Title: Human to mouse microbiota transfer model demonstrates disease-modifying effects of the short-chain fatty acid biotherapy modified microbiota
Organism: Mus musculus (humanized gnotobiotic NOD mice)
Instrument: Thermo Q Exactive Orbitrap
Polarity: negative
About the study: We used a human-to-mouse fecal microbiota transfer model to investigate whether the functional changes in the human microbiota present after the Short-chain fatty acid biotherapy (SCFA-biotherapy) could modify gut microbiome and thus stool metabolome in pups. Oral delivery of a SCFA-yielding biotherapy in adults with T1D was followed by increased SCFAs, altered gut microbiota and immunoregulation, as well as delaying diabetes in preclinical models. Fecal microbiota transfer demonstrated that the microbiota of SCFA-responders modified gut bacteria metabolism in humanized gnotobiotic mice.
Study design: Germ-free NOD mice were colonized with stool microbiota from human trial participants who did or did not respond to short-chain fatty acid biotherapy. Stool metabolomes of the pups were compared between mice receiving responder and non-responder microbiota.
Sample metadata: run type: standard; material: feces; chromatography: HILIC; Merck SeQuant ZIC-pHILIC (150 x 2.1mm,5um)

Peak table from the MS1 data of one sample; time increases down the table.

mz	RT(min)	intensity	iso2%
113.0678	8.08	5.0e4	-
536.2929	8.08	4.7e4	-
458.9371	8.08	4.4e4	-
171.0187	8.08	3.6e4	-
157.0869	8.08	3.3e4	-
136.0404	8.09	4.9e4	-
545.0205	8.09	4.8e4	-
285.0280	8.12	9.0e4	-
151.0036	8.14	7.6e4	-
406.8702	8.19	3.6e4	-
113.0244	8.20	8.6e4	-
107.0362	8.20	3.8e4	-
163.0509	8.24	1.4e5	-
288.1565	8.24	8.6e4	-
341.8692	8.25	3.8e4	-
188.0353	8.27	6.1e4	-
160.0404	8.27	3.2e4	-
193.0505	8.28	1.3e5	-
364.8734	8.28	1.2e5	-
116.0505	8.30	4.0e4	-
840.6979	8.33	7.4e4	-
540.8136	8.33	5.5e4	-
505.9909	8.33	3.3e4	-
546.8231	8.35	1.4e5	-
145.9707	8.35	9.8e4	-
640.7771	8.35	4.0e4	-
100.9784	8.36	3.3e4	-
118.9516	8.36	3.3e4	-
405.8465	8.38	5.8e4	-
273.9169	8.39	3.6e4	-
212.0752	8.39	3.2e4	-
285.0735	8.41	3.4e4	-
375.8683	8.43	8.7e4	-
668.7642	8.43	3.8e4	-
348.3874	8.43	3.3e4	-
534.8139	8.44	3.3e4	-
255.9010	8.44	3.2e4	-
417.8564	8.46	1.0e5	-
212.0024	8.46	4.3e4	-
272.0186	8.46	3.5e4	-
